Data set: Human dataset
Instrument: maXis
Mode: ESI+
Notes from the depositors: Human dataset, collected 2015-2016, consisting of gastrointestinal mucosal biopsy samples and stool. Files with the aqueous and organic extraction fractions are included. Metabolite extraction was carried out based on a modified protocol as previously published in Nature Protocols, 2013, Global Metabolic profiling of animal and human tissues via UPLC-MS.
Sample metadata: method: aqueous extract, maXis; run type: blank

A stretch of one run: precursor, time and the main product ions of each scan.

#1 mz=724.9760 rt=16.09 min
++ [10-40%]: 622.019, 711.953, 681.942, 702.965, 602.018, 713.959, 582.012, 696.870, 361.800, 541.803, 684.037, 523.395, 705.967, 598.839, 572.271, 689.439, 385.164, 482.054, 551.927, 347.842, 349.049, 656.833, 266.953, 339.188, 508.837, 427.251
+++ [40-100%]: 701.962, 703.955

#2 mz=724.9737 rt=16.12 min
++ [10-40%]: 683.948, 685.950, 681.955, 622.029, 711.947, 713.949, 702.076, 361.354, 623.023, 684.948, 565.340, 561.005, 103.120, 321.993, 588.017, 663.937, 702.965, 287.883, 704.959, 724.964, 282.923, 437.892, 599.997, 637.950, 405.997, 480.854
+++ [40-100%]: 701.959, 703.959

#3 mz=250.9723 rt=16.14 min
+ [0-10%]: 137.003, 162.127, 192.088, 207.178, 211.983, 234.988, 188.982, 134.923
++ [10-40%]: 133.970, 97.991, 113.963, 116.966, 152.947, 194.892, 117.958, 168.917, 87.947, 109.072, 121.018, 226.845, 197.062, 178.978, 168.948, 103.054, 155.005, 189.034, 114.964
+++ [40-100%]: 115.959

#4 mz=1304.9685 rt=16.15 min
+ [0-10%]: 704.965, 686.955, 704.062, 702.101, 313.898, 713.949, 489.932, 700.549, 712.952, 515.129, 1217.209, 705.962, 752.134, 167.008, 582.003, 879.066, 187.003, 619.938, 748.682, 988.105
++ [10-40%]: 683.948, 622.031, 702.965, 711.953, 685.945, 1304.963
+++ [40-100%]: 701.959, 703.954

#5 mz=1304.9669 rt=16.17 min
+ [0-10%]: 712.969, 123.088, 878.535, 643.927, 413.048, 847.379, 140.997, 621.414, 773.972, 387.059, 666.327, 1043.803, 698.708, 274.939, 622.017, 973.699, 1096.542, 605.228
++ [10-40%]: 711.953, 702.962, 683.956, 684.950, 685.956, 1304.984, 1073.840, 713.942
+++ [40-100%]: 701.962, 703.960

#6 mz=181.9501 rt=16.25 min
+ [0-10%]: 131.974, 111.969, 115.980, 98.936, 123.047, 132.958, 132.981, 117.948, 55.941, 98.897, 102.892, 119.962, 100.933, 97.909, 135.991, 136.953, 151.894
++ [10-40%]: 113.963, 118.942, 99.934, 128.933, 116.977, 159.966, 98.968, 148.976, 129.984
+++ [40-100%]: 97.968, 141.959

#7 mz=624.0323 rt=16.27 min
+ [0-10%]: 477.988, 558.016
++ [10-40%]: 540.005
+++ [40-100%]: 622.029

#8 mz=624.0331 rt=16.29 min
+ [0-10%]: 477.989
++ [10-40%]: 540.005
+++ [40-100%]: 622.028

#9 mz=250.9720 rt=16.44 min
+ [0-10%]: 118.958, 152.949, 154.970, 114.962, 179.872, 122.996, 131.974
++ [10-40%]: 113.963, 133.969, 117.957, 136.934, 173.081, 138.985, 160.913, 187.952, 191.947, 206.955, 234.988, 152.989, 156.893, 116.974, 120.994, 167.931, 171.016, 193.971, 244.895, 245.070
+++ [40-100%]: 115.959

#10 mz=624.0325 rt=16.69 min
++ [10-40%]: 540.005
+++ [40-100%]: 622.029

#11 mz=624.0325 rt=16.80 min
+ [0-10%]: 477.988
++ [10-40%]: 540.005
+++ [40-100%]: 622.028

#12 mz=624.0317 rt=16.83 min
+ [0-10%]: 477.987
++ [10-40%]: 540.004
+++ [40-100%]: 622.029

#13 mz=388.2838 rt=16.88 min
+ [0-10%]: 269.137, 271.153, 153.006, 251.207, 254.884
++ [10-40%]: 141.019, 173.008, 140.004, 137.010, 154.998, 129.055, 253.144, 173.031, 155.018, 181.052, 165.036, 195.066, 171.026, 175.005, 146.914, 236.132, 213.064, 141.109, 139.024, 137.053
+++ [40-100%]: 123.009, 139.001, 157.013

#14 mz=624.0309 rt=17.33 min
+ [0-10%]: 477.988, 558.014
++ [10-40%]: 540.004
+++ [40-100%]: 622.029

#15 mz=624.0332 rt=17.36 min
+ [0-10%]: 477.989, 558.014
++ [10-40%]: 540.004
+++ [40-100%]: 622.029

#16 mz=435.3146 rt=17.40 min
++ [10-40%]: 210.053, 321.169, 194.055, 211.065, 351.768, 295.928, 202.957, 305.177, 191.185, 211.041, 322.177, 166.987, 69.889, 156.988, 149.021, 218.869, 275.150, 398.125, 90.913, 213.001, 323.169, 150.048, 162.049, 287.195, 111.090, 143.084
+++ [40-100%]: 209.048, 193.051

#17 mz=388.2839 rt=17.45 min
++ [10-40%]: 173.010, 154.997, 129.053, 140.997, 157.013, 153.019, 151.043, 181.053, 121.014, 163.041, 140.006, 115.961, 236.139, 235.132, 125.006, 165.077, 185.046, 182.062, 120.990, 100.073, 177.054, 288.997, 111.114, 207.104, 171.029
+++ [40-100%]: 123.009, 139.004, 253.144

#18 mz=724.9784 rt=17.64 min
+ [0-10%]: 433.004, 623.030, 715.000, 361.955, 401.038, 489.818, 611.691, 663.928, 504.898, 594.877, 354.214, 649.918, 220.932, 262.854, 373.961
++ [10-40%]: 703.960, 702.971, 685.936, 701.464, 723.450, 276.028, 437.767, 646.416, 724.978, 517.920, 313.012, 711.956
+++ [40-100%]: 701.958

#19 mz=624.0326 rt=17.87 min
+ [0-10%]: 477.988
++ [10-40%]: 540.005
+++ [40-100%]: 622.029

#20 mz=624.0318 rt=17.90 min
+ [0-10%]: 477.988
++ [10-40%]: 540.005
+++ [40-100%]: 622.029

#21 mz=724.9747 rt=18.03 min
++ [10-40%]: 557.262, 683.957, 703.960, 558.262, 711.957, 702.961, 556.251, 562.002, 681.950, 271.902, 144.075, 581.999, 184.098, 358.259, 661.948, 681.260, 178.115, 393.341, 207.101, 311.140, 481.766, 365.781, 549.260, 452.196, 545.112, 603.358, 703.047
+++ [40-100%]: 701.959

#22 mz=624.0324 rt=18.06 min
+ [0-10%]: 477.988, 558.015
++ [10-40%]: 540.005
+++ [40-100%]: 622.029

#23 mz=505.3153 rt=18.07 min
+ [0-10%]: 505.316, 97.994, 393.290, 132.106, 290.926, 148.082, 184.071, 135.964, 176.107, 196.889, 356.954, 369.008, 260.953, 416.263, 162.047, 170.092, 243.964, 307.927, 344.222, 374.966, 153.006, 250.861, 319.197, 191.037, 431.911
++ [10-40%]: 338.132, 339.130
+++ [40-100%]: 337.129

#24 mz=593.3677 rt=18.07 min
+ [0-10%]: 169.007, 341.253, 189.915, 312.864, 375.224, 203.062, 215.121, 473.019, 291.747, 502.125, 244.921, 392.825, 350.904, 157.998, 262.239, 396.363, 162.052, 202.100, 250.867
++ [10-40%]: 426.180, 593.375, 427.179, 243.121, 424.180, 102.067, 313.205, 263.993
+++ [40-100%]: 425.180

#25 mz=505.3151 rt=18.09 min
+ [0-10%]: 232.981, 156.073, 325.040, 266.018, 141.990, 395.113, 252.030, 217.091, 177.087, 282.860, 157.931, 341.877, 372.191, 201.081, 368.183, 173.021, 299.151, 389.103, 303.121, 442.752, 210.046, 226.926, 175.100
++ [10-40%]: 338.134, 336.122, 393.292, 339.124
+++ [40-100%]: 337.127

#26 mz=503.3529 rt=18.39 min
+ [0-10%]: 162.062, 149.098, 442.263, 177.132, 264.959, 339.181, 193.939, 351.194, 179.156, 209.062, 185.114, 337.133, 95.082, 316.012, 188.999, 501.333, 160.988, 284.866, 158.959, 238.935, 255.265, 300.931, 353.179, 369.145, 427.058, 487.301
++ [10-40%]: 315.187
+++ [40-100%]: 503.354

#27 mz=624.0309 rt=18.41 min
+ [0-10%]: 477.988
++ [10-40%]: 540.005
+++ [40-100%]: 622.029

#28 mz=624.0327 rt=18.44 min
+ [0-10%]: 558.016, 477.989
++ [10-40%]: 540.005
+++ [40-100%]: 622.029

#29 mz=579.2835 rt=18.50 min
+ [0-10%]: 577.411, 426.212, 465.371, 260.010, 297.229, 303.134, 201.025, 216.909, 281.047, 293.189, 297.284, 318.107, 351.290, 397.935, 464.206, 235.144, 270.119, 300.966, 409.175, 345.233, 133.080, 576.396, 184.067
++ [10-40%]: 302.141, 577.365, 321.232, 301.055
+++ [40-100%]: 301.136

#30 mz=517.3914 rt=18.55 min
++ [10-40%]: 295.121, 214.984, 164.985, 196.977, 211.995, 181.978, 182.995, 216.984, 215.992, 291.125, 195.996, 310.144, 214.007, 296.120, 247.008, 277.111, 151.158, 309.133, 124.090
+++ [40-100%]: 228.999, 194.995, 179.000, 517.386, 180.980, 197.012, 213.006, 198.992, 210.991

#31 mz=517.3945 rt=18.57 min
++ [10-40%]: 309.142, 214.985, 180.001, 180.979, 196.979, 229.001, 295.121, 198.995, 311.118, 215.987, 195.999, 291.126, 210.991, 327.227, 230.004, 199.995, 355.161, 329.130, 296.146, 233.003, 293.109, 141.001
+++ [40-100%]: 179.001, 213.006, 517.396, 164.987, 194.996, 197.013

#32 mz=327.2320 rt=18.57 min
+ [0-10%]: 155.970, 170.192, 267.121
++ [10-40%]: 165.119, 147.118, 95.091, 163.156, 170.942, 149.138, 125.095, 231.121, 284.194, 171.983, 123.114, 230.188, 233.014, 161.133, 214.095, 203.106, 280.211, 209.127, 186.219, 218.010, 124.088, 137.131, 175.041, 233.900
+++ [40-100%]: 327.231

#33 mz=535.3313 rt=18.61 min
+ [0-10%]: 430.765, 247.085, 519.422, 357.245, 533.212, 502.287, 484.959, 338.231, 453.297, 195.142, 258.068, 267.899, 166.087, 248.957, 252.937, 229.997, 283.171, 299.317, 179.007, 293.210, 296.254, 342.753, 169.121
++ [10-40%]: 393.302, 168.040, 336.008, 417.234
+++ [40-100%]: 535.333

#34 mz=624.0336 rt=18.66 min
+ [0-10%]: 477.990
++ [10-40%]: 540.006
+++ [40-100%]: 622.030

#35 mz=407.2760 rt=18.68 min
+ [0-10%]: 241.078, 250.728, 162.908, 364.318, 405.384, 214.256, 328.219, 334.246, 243.020, 122.969, 321.983, 390.225, 163.152, 405.172
++ [10-40%]: 327.227, 184.070, 295.279, 281.171, 228.909, 255.713, 195.022, 295.151, 339.228, 405.330, 170.050, 310.313, 175.040
+++ [40-100%]: 407.276

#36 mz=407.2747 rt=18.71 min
+ [0-10%]: 276.087, 273.107, 169.049, 296.154, 242.881, 372.349, 199.130, 224.990, 109.101, 199.896, 335.184, 149.022, 328.228, 317.179, 217.052, 196.987, 264.264, 271.077, 280.827, 239.212, 280.108, 355.952
++ [10-40%]: 327.223, 295.149, 282.178, 351.252
+++ [40-100%]: 407.277, 281.171

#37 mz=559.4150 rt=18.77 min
+ [0-10%]: 230.977, 191.912, 232.069, 247.006, 164.926, 357.762, 210.993, 179.995, 133.082, 229.003, 251.989, 180.995, 194.989, 292.226, 557.349, 237.916, 295.127, 393.298, 517.387, 386.082, 137.095, 309.103, 375.181, 184.883, 210.049
++ [10-40%]: 309.138, 178.999
+++ [40-100%]: 559.417

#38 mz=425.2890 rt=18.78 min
++ [10-40%]: 423.342, 135.075, 130.073, 322.130, 170.996, 184.993, 133.098, 266.220, 361.196, 174.988, 177.159, 270.146, 319.307, 225.044, 162.977, 309.286, 279.109, 118.980, 275.075, 305.119, 381.247, 359.042, 185.114, 409.265, 109.099, 332.987
+++ [40-100%]: 425.291, 423.259

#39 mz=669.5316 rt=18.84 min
+ [0-10%]: 509.418, 105.071, 180.008, 332.995, 318.172, 435.291, 178.998, 270.107, 311.296, 534.049, 587.367, 249.076, 572.409, 622.326, 510.420, 151.143
++ [10-40%]: 507.425, 667.408, 653.491, 622.040, 393.306, 654.495, 601.494, 583.416, 340.239
+++ [40-100%]: 669.532, 339.234, 508.429

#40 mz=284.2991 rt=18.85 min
+ [0-10%]: 114.130, 238.890, 202.895, 125.099, 128.107, 159.112, 195.181, 130.129, 153.124, 176.131, 194.867, 213.141, 115.966, 259.207, 212.148, 95.084, 88.930, 121.101, 149.151, 194.102, 211.137
++ [10-40%]: 282.226, 135.120, 134.097, 100.076, 116.111, 201.182
+++ [40-100%]: 284.300

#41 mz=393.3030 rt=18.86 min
+ [0-10%]: 134.098, 184.150, 207.053, 183.019, 205.184, 238.104, 121.011, 119.086, 153.001, 174.996, 109.104, 193.200, 256.137, 383.269, 115.087, 189.013, 315.769, 99.069, 207.963, 304.245, 293.214, 147.080, 184.903, 99.965, 118.086
++ [10-40%]: 149.025, 281.180
+++ [40-100%]: 393.303

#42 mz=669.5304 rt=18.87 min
+ [0-10%]: 393.295, 427.176, 583.476, 199.043, 400.257, 270.257, 386.197, 394.296, 510.415, 585.446, 161.134, 427.871, 184.076, 337.231
++ [10-40%]: 311.301, 340.235, 584.414, 667.403, 415.224, 653.503, 509.427, 508.432, 655.494, 567.394, 198.994
+++ [40-100%]: 669.531, 339.233, 507.424

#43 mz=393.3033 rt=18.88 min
+ [0-10%]: 231.970, 381.241, 200.124, 174.801, 145.103, 355.201, 222.096, 258.209, 375.869, 149.022, 193.197, 223.098, 148.114, 161.011, 181.109, 62.009, 185.014, 191.136, 351.293, 163.149, 189.007, 254.061, 370.370, 390.373, 96.936
++ [10-40%]: 281.175, 134.100
+++ [40-100%]: 393.304

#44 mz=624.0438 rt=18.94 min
+ [0-10%]: 477.997, 558.024
++ [10-40%]: 540.014
+++ [40-100%]: 622.039

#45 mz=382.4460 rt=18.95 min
+ [0-10%]: 124.114, 135.124, 146.960, 227.073, 329.291, 152.088, 169.124, 211.048, 317.294
++ [10-40%]: 214.255, 338.382, 193.051, 233.225, 127.112, 185.117, 187.897, 287.146, 142.023, 177.166, 356.919, 109.125, 149.056, 203.054, 292.201, 179.180, 363.195, 267.035
+++ [40-100%]: 382.446

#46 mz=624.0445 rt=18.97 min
+ [0-10%]: 477.997, 558.025
++ [10-40%]: 540.015
+++ [40-100%]: 622.040

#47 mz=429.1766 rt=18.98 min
++ [10-40%]: 287.183, 164.969, 219.100, 415.154, 289.184, 235.058, 133.963, 175.980, 277.104, 189.020, 219.045, 247.077, 386.245, 343.229, 257.134, 233.063, 288.182, 105.955, 347.191, 221.045, 222.108, 273.168
+++ [40-100%]: 121.968, 103.957, 162.970, 123.965, 131.965, 144.983

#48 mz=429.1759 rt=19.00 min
++ [10-40%]: 287.181, 103.958, 146.981, 205.031, 162.973, 247.077, 164.969, 221.046, 219.045, 233.062, 269.129, 105.132, 131.997, 138.140, 160.989, 182.992, 148.001, 190.056, 184.896, 219.214, 173.042
+++ [40-100%]: 121.969, 144.985, 131.964, 123.964, 133.963, 105.955, 289.176

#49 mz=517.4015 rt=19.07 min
++ [10-40%]: 213.011, 180.984, 517.409, 210.993, 196.981, 197.013, 199.001, 295.129, 214.991, 309.146, 214.009, 247.014, 211.994, 337.133, 166.987, 230.006, 180.001, 68.068, 293.113, 223.032, 278.118, 291.133, 149.956
+++ [40-100%]: 179.005, 229.007, 195.000, 195.998, 164.988

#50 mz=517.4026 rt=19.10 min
++ [10-40%]: 517.400, 198.994, 229.007, 295.125, 213.011, 309.145, 198.021, 180.984, 214.991, 180.006, 183.006, 311.119, 231.008, 230.008, 196.983, 277.114, 166.985, 196.003, 337.182, 515.409, 211.996, 214.014, 179.031
+++ [40-100%]: 179.005, 197.016, 164.988, 195.000, 210.994

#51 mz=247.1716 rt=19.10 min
+ [0-10%]: 126.098, 151.100, 108.076, 190.117, 230.146, 149.096, 172.113, 125.092, 206.149, 100.970, 122.992, 175.136, 187.985, 189.112, 160.088
++ [10-40%]: 107.063, 165.117
+++ [40-100%]: 124.088, 148.089
